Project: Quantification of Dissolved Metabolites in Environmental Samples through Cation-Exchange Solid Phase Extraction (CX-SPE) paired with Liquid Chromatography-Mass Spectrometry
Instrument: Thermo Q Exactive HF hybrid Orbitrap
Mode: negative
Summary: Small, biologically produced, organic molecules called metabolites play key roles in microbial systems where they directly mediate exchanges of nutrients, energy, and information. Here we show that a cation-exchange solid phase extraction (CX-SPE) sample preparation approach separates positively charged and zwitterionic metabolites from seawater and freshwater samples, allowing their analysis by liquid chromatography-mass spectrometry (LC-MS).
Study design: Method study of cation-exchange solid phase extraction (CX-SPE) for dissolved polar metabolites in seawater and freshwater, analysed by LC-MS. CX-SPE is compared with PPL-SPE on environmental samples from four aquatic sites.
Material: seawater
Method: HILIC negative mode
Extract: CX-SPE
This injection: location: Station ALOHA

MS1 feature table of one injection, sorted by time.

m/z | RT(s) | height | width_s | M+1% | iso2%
125.060 | 117 | 6.8e4 | 12 | - | -
122.035 | 117 | 3.2e5 | 22 | - | -
65.997 | 117 | 2.6e5 | 25 | - | -
140.025 | 117 | 2.4e5 | 5 | - | -
215.997 | 117 | 1.8e5 | 14 | - | -
122.024 | 117 | 1.7e5 | 10 | - | -
179.108 | 117 | 1.5e5 | 7 | - | -
217.042 | 117 | 1.4e5 | 5 | - | -
143.009 | 117 | 1.2e5 | 4 | - | -
190.014 | 117 | 1.0e5 | 4 | - | -
142.040 | 117 | 1.0e5 | 7 | - | -
487.307 | 117 | 8.2e4 | 4 | - | -
122.071 | 117 | 7.3e4 | 11 | - | -
127.039 | 117 | 7.1e4 | 6 | - | -
164.046 | 117 | 6.6e4 | 5 | - | -
149.083 | 117 | 5.5e4 | 8 | - | -
211.007 | 118 | 3.3e5 | 8 | - | -
182.045 | 118 | 1.9e5 | 14 | - | -
175.040 | 118 | 1.2e5 | 15 | - | -
141.017 | 118 | 1.0e5 | 4 | - | -
146.024 | 119 | 3.2e5 | 9 | - | -
269.083 | 119 | 2.9e5 | 9 | - | -
154.087 | 119 | 2.5e5 | 13 | - | -
155.071 | 119 | 1.9e5 | 6 | - | -
84.008 | 119 | 1.3e5 | 29 | - | -
149.076 | 120 | 3.8e5 | 6 | - | -
148.991 | 120 | 3.1e5 | 4 | - | -
388.052 | 120 | 1.7e5 | 6 | - | -
111.019 | 120 | 1.6e5 | 14 | - | -
297.154 | 120 | 1.3e5 | 8 | - | -
108.044 | 120 | 1.0e5 | 16 | - | -
306.087 | 121 | 3.7e5 | 6 | - | -
715.144 | 121 | 3.5e5 | 5 | - | -
336.328 | 121 | 3.4e5 | 38 | - | -
298.933 | 121 | 3.3e5 | 4 | - | -
451.330 | 121 | 3.2e5 | 14 | - | -
651.345 | 121 | 3.0e5 | 9 | - | -
101.023 | 121 | 2.8e5 | 7 | - | -
167.836 | 121 | 1.9e5 | 5 | - | -
92.026 | 121 | 1.8e5 | 7 | - | -
234.077 | 121 | 1.6e5 | 21 | - | -
271.134 | 121 | 1.6e5 | 9 | - | -
249.971 | 121 | 1.4e5 | 19 | - | -
130.991 | 121 | 1.2e5 | 7 | - | -
421.005 | 122 | 3.9e5 | 5 | - | -
198.282 | 122 | 3.3e5 | 5 | - | -
199.736 | 122 | 3.1e5 | 5 | - | -
224.002 | 122 | 2.4e5 | 6 | - | -
148.070 | 122 | 2.4e5 | 8 | - | -
225.056 | 122 | 2.2e5 | 7 | - | -
306.076 | 122 | 2.2e5 | 7 | - | -
227.218 | 122 | 2.1e5 | 6 | - | -
148.952 | 122 | 2.1e5 | 308 | - | -
420.141 | 122 | 1.5e5 | 12 | - | -
117.034 | 122 | 1.1e5 | 6 | - | -
128.034 | 122 | 1.0e5 | 19 | - | -
141.091 | 122 | 8.1e4 | 18 | - | -
150.067 | 123 | 4.2e5 | 5 | - | -
159.067 | 123 | 4.2e5 | 4 | - | -
147.067 | 123 | 4.1e5 | 5 | - | -
129.055 | 123 | 4.0e5 | 6 | - | -
134.072 | 123 | 2.7e5 | 6 | - | -
172.062 | 123 | 2.7e5 | 3 | - | -
177.078 | 123 | 2.4e5 | 7 | - | -
189.078 | 123 | 2.3e5 | 4 | - | -
149.046 | 123 | 2.3e5 | 7 | - | -
282.990 | 123 | 1.8e5 | 5 | - | -
189.113 | 123 | 1.4e5 | 6 | - | -
61.027 | 123 | 1.3e5 | 16 | - | -
95.975 | 123 | 8.4e4 | 6 | - | -
168.030 | 124 | 4.4e5 | 8 | - | -
179.034 | 124 | 1.6e5 | 4 | - | -
150.001 | 124 | 1.4e5 | 6 | - | -
141.055 | 124 | 1.2e5 | 4 | - | -
112.039 | 124 | 1.2e5 | 7 | - | -
139.016 | 125 | 3.6e5 | 5 | - | -
184.008 | 125 | 1.8e5 | 5 | - | -
339.201 | 125 | 1.6e5 | 14 | - | -
652.349 | 125 | 1.6e5 | 7 | - | -
258.045 | 125 | 1.5e5 | 4 | - | -
542.716 | 125 | 9.9e4 | 4 | - | -
109.051 | 125 | 8.3e4 | 8 | - | -
172.991 | 126 | 2.4e5 | 7 | - | -
125.006 | 126 | 2.1e5 | 9 | - | -
196.061 | 126 | 2.0e5 | 7 | - | -
193.018 | 126 | 1.5e5 | 4 | - | -
147.044 | 126 | 1.3e5 | 10 | - | -
154.014 | 126 | 1.2e5 | 8 | - | -
155.017 | 126 | 8.4e4 | 7 | - | -
131.975 | 126 | 8.3e4 | 4 | - | -
487.306 | 126 | 7.9e4 | 8 | - | -
181.025 | 127 | 4.2e5 | 6 | - | -
195.066 | 127 | 1.3e5 | 13 | - | -
248.093 | 127 | 8.1e4 | 15 | - | -
132.867 | 127 | 6.2e4 | 7 | - | -
131.071 | 128 | 2.7e5 | 7 | - | -
228.034 | 128 | 2.6e5 | 7 | - | -
214.145 | 128 | 1.3e5 | 6 | - | -
152.022 | 128 | 1.0e5 | 5 | - | -
181.086 | 128 | 8.6e4 | 13 | - | -
275.093 | 128 | 6.7e4 | 17 | - | -
79.956 | 129 | 4.4e5 | 22 | - | -
133.065 | 129 | 3.3e5 | 8 | - | -
119.049 | 129 | 2.7e5 | 5 | - | -
304.065 | 129 | 2.0e5 | 8 | - | -
147.019 | 129 | 6.8e4 | 20 | - | -
266.068 | 129 | 6.7e4 | 13 | - | -
107.049 | 129 | 6.6e4 | 10 | - | -
235.061 | 130 | 3.5e5 | 7 | - | -
210.041 | 130 | 3.2e5 | 13 | - | -
429.044 | 130 | 2.7e5 | 5 | - | -
637.329 | 130 | 2.6e5 | 5 | 50 | -
396.080 | 130 | 1.9e5 | 6 | - | -
219.057 | 130 | 1.8e5 | 6 | - | -
61.017 | 130 | 1.6e5 | 9 | - | -
196.991 | 130 | 9.3e4 | 4 | - | -
252.067 | 130 | 8.4e4 | 5 | - | -
265.148 | 130 | 6.1e4 | 7 | - | -
221.155 | 130 | 5.5e4 | 7 | - | -
196.025 | 130 | 4.0e5 | 6 | - | -
151.039 | 130 | 3.4e5 | 8 | - | -
392.973 | 130 | 1.8e5 | 5 | - | -
336.403 | 130 | 1.4e5 | 6 | - | -
120.045 | 130 | 1.3e5 | 6 | - | -
160.076 | 130 | 1.2e5 | 11 | - | -
121.065 | 130 | 1.2e5 | 7 | - | -
151.092 | 130 | 1.2e5 | 5 | - | -
203.002 | 130 | 1.1e5 | 5 | - | -
202.073 | 130 | 1.1e5 | 8 | - | -
61.003 | 130 | 1.0e5 | 8 | - | -
212.002 | 130 | 8.4e4 | 9 | - | -
260.024 | 130 | 7.3e4 | 8 | - | -
211.277 | 130 | 6.6e4 | 7 | - | -
179.002 | 130 | 6.5e4 | 5 | - | -
136.076 | 130 | 6.2e4 | 9 | - | -
168.996 | 130 | 5.4e4 | 8 | - | -
84.027 | 130 | 5.1e4 | 7 | - | -
127.051 | 130 | 4.9e4 | 7 | - | -
173.082 | 131 | 3.5e5 | 8 | - | -
135.091 | 131 | 2.3e5 | 7 | - | -
110.024 | 131 | 1.8e5 | 11 | - | -
146.072 | 131 | 1.7e5 | 13 | - | -
137.060 | 131 | 1.6e5 | 8 | - | -
136.016 | 131 | 1.1e5 | 5 | - | -
153.103 | 131 | 8.7e4 | 4 | - | -
227.210 | 131 | 8.0e4 | 5 | - | -
110.043 | 131 | 6.1e4 | 5 | - | -
155.960 | 132 | 2.1e5 | 10 | - | -
140.071 | 132 | 1.4e5 | 16 | - | -
255.013 | 132 | 1.1e5 | 5 | - | -
274.040 | 132 | 8.8e4 | 6 | - | -
271.192 | 132 | 8.4e4 | 7 | - | -
217.108 | 132 | 6.2e4 | 8 | - | -
98.955 | 132 | 6.1e4 | 10 | - | -
200.173 | 132 | 6.0e4 | 7 | - | -
140.035 | 132 | 5.6e4 | 5 | - | -
169.087 | 133 | 3.8e5 | 6 | - | -
122.060 | 133 | 8.8e4 | 13 | - | -
176.071 | 133 | 7.2e4 | 11 | - | -
118.029 | 133 | 6.2e4 | 6 | - | -
114.935 | 134 | 4.1e5 | 4 | - | -
174.970 | 134 | 2.0e5 | 7 | - | -
115.039 | 134 | 1.9e5 | 6 | - | -
218.547 | 134 | 1.3e5 | 6 | - | -
74.990 | 134 | 1.3e5 | 4 | - | -
195.506 | 134 | 1.2e5 | 7 | - | -
269.083 | 134 | 1.1e5 | 5 | - | -
226.527 | 134 | 9.2e4 | 4 | - | -
240.034 | 134 | 8.5e4 | 7 | - | -
153.055 | 134 | 8.3e4 | 10 | - | -
115.998 | 134 | 6.1e4 | 7 | - | -
230.083 | 134 | 6.0e4 | 5 | - | -
220.062 | 135 | 4.1e5 | 7 | - | -
224.015 | 135 | 3.4e5 | 7 | - | -
106.980 | 135 | 2.8e5 | 9 | - | -
119.049 | 135 | 2.8e5 | 4 | - | -
94.029 | 135 | 2.5e5 | 10 | - | -
185.082 | 135 | 2.0e5 | 15 | - | -
126.904 | 135 | 1.6e5 | 19 | - | -
174.056 | 135 | 1.5e5 | 9 | - | -
167.071 | 135 | 1.4e5 | 9 | - | -
236.093 | 135 | 1.4e5 | 7 | - | -
155.071 | 135 | 1.3e5 | 10 | - | -
205.051 | 135 | 1.3e5 | 7 | - | -
152.071 | 135 | 1.2e5 | 6 | - | -
219.033 | 135 | 1.1e5 | 4 | - | -
227.093 | 135 | 1.1e5 | 30 | - | -
113.023 | 135 | 1.0e5 | 4 | - | -
167.034 | 135 | 1.0e5 | 9 | - | -
178.087 | 135 | 1.0e5 | 12 | - | -
141.018 | 135 | 9.5e4 | 7 | - | -
197.082 | 135 | 9.0e4 | 15 | - | -
161.060 | 135 | 8.9e4 | 17 | - | -
139.076 | 135 | 8.5e4 | 7 | - | -
246.078 | 135 | 7.4e4 | 5 | - | -
96.044 | 135 | 6.8e4 | 11 | - | -
229.051 | 135 | 6.1e4 | 6 | - | -
123.081 | 135 | 6.0e4 | 6 | - | -
183.012 | 135 | 5.6e4 | 8 | - | -
235.026 | 136 | 4.4e5 | 5 | 32 | -
127.039 | 136 | 4.0e5 | 5 | - | -
192.066 | 136 | 3.8e5 | 6 | - | -
222.077 | 136 | 3.3e5 | 7 | - | -
226.109 | 136 | 3.2e5 | 5 | - | -
257.176 | 136 | 3.1e5 | 4 | - | -
123.044 | 136 | 2.8e5 | 6 | - | -
150.055 | 136 | 2.7e5 | 4 | - | -
131.071 | 136 | 2.6e5 | 5 | - | -
361.224 | 136 | 2.6e5 | 4 | - | -
197.024 | 136 | 2.6e5 | 5 | - | -
136.040 | 136 | 2.5e5 | 9 | - | -
213.015 | 136 | 2.4e5 | 12 | - | -
178.050 | 136 | 2.2e5 | 5 | - | -
215.525 | 136 | 2.1e5 | 4 | - | -
179.071 | 136 | 2.0e5 | 7 | - | -
200.129 | 136 | 2.0e5 | 4 | - | -
206.082 | 136 | 1.9e5 | 7 | - | -
181.050 | 136 | 1.9e5 | 5 | - | -
141.055 | 136 | 1.8e5 | 7 | - | -
204.018 | 136 | 1.8e5 | 4 | - | -
169.050 | 136 | 1.7e5 | 4 | - | -
185.045 | 136 | 1.7e5 | 12 | - | -
243.067 | 136 | 1.7e5 | 4 | - | -
271.167 | 136 | 1.7e5 | 4 | - | -
182.046 | 136 | 1.6e5 | 11 | - | -
201.113 | 136 | 1.6e5 | 8 | - | -
244.098 | 136 | 1.6e5 | 4 | - | -
208.061 | 136 | 1.5e5 | 4 | - | -
111.044 | 136 | 1.5e5 | 5 | - | -
180.052 | 136 | 1.5e5 | 8 | - | -
254.013 | 136 | 1.5e5 | 4 | - | -
83.049 | 136 | 1.5e5 | 4 | - | -
208.020 | 136 | 1.4e5 | 3 | - | -
172.097 | 136 | 1.4e5 | 4 | - | -
147.057 | 136 | 1.3e5 | 5 | - | -
241.145 | 136 | 1.3e5 | 5 | - | -
125.060 | 136 | 1.3e5 | 8 | - | -
127.076 | 136 | 1.2e5 | 11 | - | -
303.034 | 136 | 1.2e5 | 7 | - | -
289.145 | 136 | 1.2e5 | 4 | - | -
207.066 | 136 | 1.1e5 | 4 | - | -
205.025 | 136 | 1.1e5 | 8 | - | -
165.022 | 136 | 1.0e5 | 5 | - | -
196.098 | 136 | 9.9e4 | 4 | - | -
215.092 | 136 | 9.9e4 | 7 | - | -
148.076 | 136 | 9.7e4 | 8 | - | -
211.097 | 136 | 9.7e4 | 11 | - | -
303.124 | 136 | 9.6e4 | 7 | - | -
173.071 | 136 | 9.3e4 | 4 | - | -
126.055 | 136 | 9.1e4 | 9 | - | -
113.060 | 136 | 9.0e4 | 15 | - | -
158.082 | 136 | 9.0e4 | 5 | - | -
242.013 | 136 | 9.0e4 | 12 | - | -
258.008 | 136 | 9.0e4 | 4 | - | -
180.066 | 136 | 8.9e4 | 17 | - | -
139.039 | 136 | 8.9e4 | 8 | - | -
97.065 | 136 | 8.9e4 | 6 | - | -
317.140 | 136 | 8.8e4 | 11 | - | -
235.007 | 136 | 8.6e4 | 5 | - | -
218.082 | 136 | 8.6e4 | 5 | - | -
233.082 | 136 | 8.4e4 | 6 | - | -
204.066 | 136 | 8.3e4 | 4 | - | -
219.023 | 136 | 7.6e4 | 4 | - | -
211.061 | 136 | 7.6e4 | 5 | - | -
236.057 | 136 | 7.6e4 | 5 | - | -
240.088 | 136 | 7.5e4 | 7 | - | -
99.044 | 136 | 7.3e4 | 24 | - | -
134.060 | 136 | 7.3e4 | 8 | - | -
301.109 | 136 | 7.1e4 | 5 | - | -
180.030 | 136 | 7.0e4 | 5 | - | -
188.071 | 136 | 6.9e4 | 6 | - | -
245.082 | 136 | 6.6e4 | 5 | - | -
277.109 | 136 | 6.4e4 | 8 | - | -
331.119 | 136 | 6.2e4 | 5 | - | -
208.098 | 136 | 6.2e4 | 9 | - | -
252.125 | 136 | 6.1e4 | 4 | - | -
190.050 | 136 | 5.8e4 | 9 | - | -
347.151 | 136 | 5.8e4 | 4 | - | -
162.056 | 136 | 5.7e4 | 8 | - | -
148.070 | 136 | 5.5e4 | 9 | - | -
291.124 | 136 | 5.3e4 | 7 | - | -
333.135 | 136 | 5.0e4 | 7 | - | -
215.083 | 136 | 4.9e4 | 24 | - | -
392.110 | 137 | 4.0e5 | 4 | - | -
170.004 | 137 | 3.3e5 | 4 | - | -
187.097 | 137 | 3.3e5 | 5 | - | -
214.002 | 137 | 3.1e5 | 5 | - | -
437.107 | 137 | 2.8e5 | 5 | - | -
171.029 | 137 | 1.8e5 | 7 | - | -
312.171 | 137 | 1.6e5 | 7 | 27 | -
275.130 | 137 | 1.4e5 | 6 | - | -
170.082 | 137 | 1.2e5 | 7 | - | -
224.093 | 137 | 1.1e5 | 11 | - | -
247.098 | 137 | 9.7e4 | 7 | - | -
203.093 | 137 | 9.6e4 | 12 | - | -
315.125 | 137 | 9.5e4 | 8 | - | -
194.082 | 137 | 9.0e4 | 15 | - | -
243.088 | 137 | 7.3e4 | 8 | - | -
217.042 | 137 | 7.2e4 | 6 | - | -
194.046 | 137 | 5.2e4 | 18 | - | -
162.019 | 137 | 4.9e4 | 14 | - | -
117.055 | 138 | 2.5e5 | 7 | - | -
143.034 | 138 | 1.3e5 | 27 | - | -
202.020 | 138 | 9.5e4 | 5 | - | -
163.076 | 138 | 7.9e4 | 12 | - | -
87.044 | 139 | 4.0e5 | 172 | - | -
122.967 | 139 | 1.3e5 | 21 | - | -
96.969 | 139 | 6.1e4 | 19 | - | -
88.987 | 139 | 5.1e4 | 28 | - | -
227.129 | 140 | 1.4e5 | 9 | - | -
136.891 | 141 | 5.5e4 | 21 | - | -
334.033 | 143 | 7.9e4 | 8 | - | -
420.171 | 143 | 5.8e4 | 34 | - | -
151.006 | 144 | 4.2e5 | 17 | - | -
169.098 | 144 | 4.0e5 | 44 | - | -
261.114 | 144 | 1.0e5 | 27 | - | -
136.991 | 144 | 5.3e4 | 33 | - | -
133.991 | 144 | 1.0e5 | 12 | - | -
379.139 | 144 | 6.5e4 | 19 | - | -
213.520 | 144 | 6.2e4 | 14 | - | -
235.954 | 144 | 5.8e4 | 29 | - | -
82.029 | 145 | 4.3e5 | 7 | - | -
66.009 | 145 | 4.0e5 | 4 | - | -
65.997 | 145 | 3.0e5 | 5 | - | -
93.008 | 145 | 2.9e5 | 4 | - | -
90.009 | 145 | 2.8e5 | 8 | - | -
177.078 | 145 | 2.5e5 | 7 | - | -
198.078 | 145 | 2.0e5 | 7 | - | -
116.024 | 145 | 1.7e5 | 8 | - | -
67.029 | 145 | 1.7e5 | 5 | - | -
69.008 | 145 | 1.6e5 | 26 | - | -
123.067 | 145 | 1.3e5 | 8 | - | -
125.035 | 145 | 1.3e5 | 7 | - | -
216.089 | 145 | 1.1e5 | 11 | - | -
74.024 | 145 | 1.0e5 | 13 | - | -
127.050 | 145 | 8.5e4 | 11 | - | -
123.019 | 145 | 8.2e4 | 7 | - | -
117.928 | 145 | 7.4e4 | 51 | - | -
84.027 | 145 | 7.1e4 | 30 | - | -
178.054 | 145 | 6.6e4 | 32 | - | -
115.014 | 145 | 6.3e4 | 14 | - | -
149.083 | 145 | 5.1e4 | 7 | - | -
147.067 | 146 | 3.1e5 | 7 | - | -
108.019 | 146 | 1.7e5 | 4 | - | -
114.019 | 146 | 1.0e5 | 37 | - | -
228.089 | 146 | 6.0e4 | 7 | - | -
138.030 | 146 | 5.7e4 | 6 | - | -
156.066 | 147 | 9.2e4 | 31 | - | -
112.998 | 147 | 7.7e4 | 49 | - | -
283.629 | 147 | 7.1e4 | 48 | - | -
165.041 | 147 | 6.1e4 | 38 | - | -
359.053 | 147 | 5.6e4 | 21 | - | -
82.960 | 147 | 5.6e4 | 15 | - | -
230.105 | 147 | 5.4e4 | 11 | - | -
111.044 | 147 | 5.3e4 | 22 | - | -
170.996 | 148 | 3.5e5 | 33 | - | -
210.060 | 148 | 2.2e5 | 22 | - | -
156.996 | 148 | 2.1e5 | 16 | - | -
169.993 | 148 | 1.5e5 | 19 | - | -
194.906 | 148 | 1.5e5 | 31 | - | -
183.004 | 148 | 8.7e4 | 25 | - | -
229.037 | 148 | 8.1e4 | 29 | - | -
184.109 | 148 | 8.0e4 | 39 | - | -
211.277 | 148 | 5.5e4 | 14 | - | -
283.639 | 149 | 8.0e4 | 49 | - | -
236.906 | 150 | 8.6e4 | 12 | - | -
195.926 | 150 | 7.6e4 | 11 | - | -
241.018 | 150 | 6.6e4 | 10 | - | -
200.173 | 150 | 6.0e4 | 34 | - | -
129.030 | 150 | 5.1e4 | 31 | - | -
170.061 | 151 | 2.3e5 | 26 | - | -
115.003 | 151 | 8.4e4 | 11 | - | -
61.027 | 151 | 7.2e4 | 16 | - | -
116.959 | 151 | 5.3e4 | 21 | - | -
243.088 | 151 | 4.8e4 | 8 | - | -
377.143 | 152 | 4.1e5 | 166 | - | -
185.986 | 152 | 3.0e5 | 26 | - | -
167.053 | 152 | 1.7e5 | 34 | - | -
110.071 | 152 | 7.1e4 | 36 | - | -
175.062 | 153 | 3.8e5 | 4 | - | -
95.024 | 153 | 3.8e5 | 4 | - | -
172.062 | 153 | 3.7e5 | 4 | - | -
111.055 | 153 | 3.6e5 | 4 | - | -
107.024 | 153 | 3.6e5 | 4 | - | -
177.078 | 153 | 3.4e5 | 4 | - | -
162.067 | 153 | 3.2e5 | 4 | - | -
138.066 | 153 | 3.2e5 | 3 | - | -
96.056 | 153 | 3.1e5 | 4 | - | -
173.083 | 153 | 3.0e5 | 4 | - | -
198.078 | 153 | 2.9e5 | 4 | - | -
90.009 | 153 | 2.9e5 | 4 | - | -
144.056 | 153 | 2.9e5 | 5 | - | -
149.046 | 153 | 2.8e5 | 5 | - | -
135.067 | 153 | 2.8e5 | 4 | - | -
189.078 | 153 | 2.8e5 | 5 | - | -
146.072 | 153 | 2.8e5 | 4 | - | -
123.067 | 153 | 2.7e5 | 4 | - | -
162.078 | 153 | 2.6e5 | 5 | - | -
108.019 | 153 | 2.5e5 | 4 | - | -
121.040 | 153 | 2.4e5 | 5 | - | -
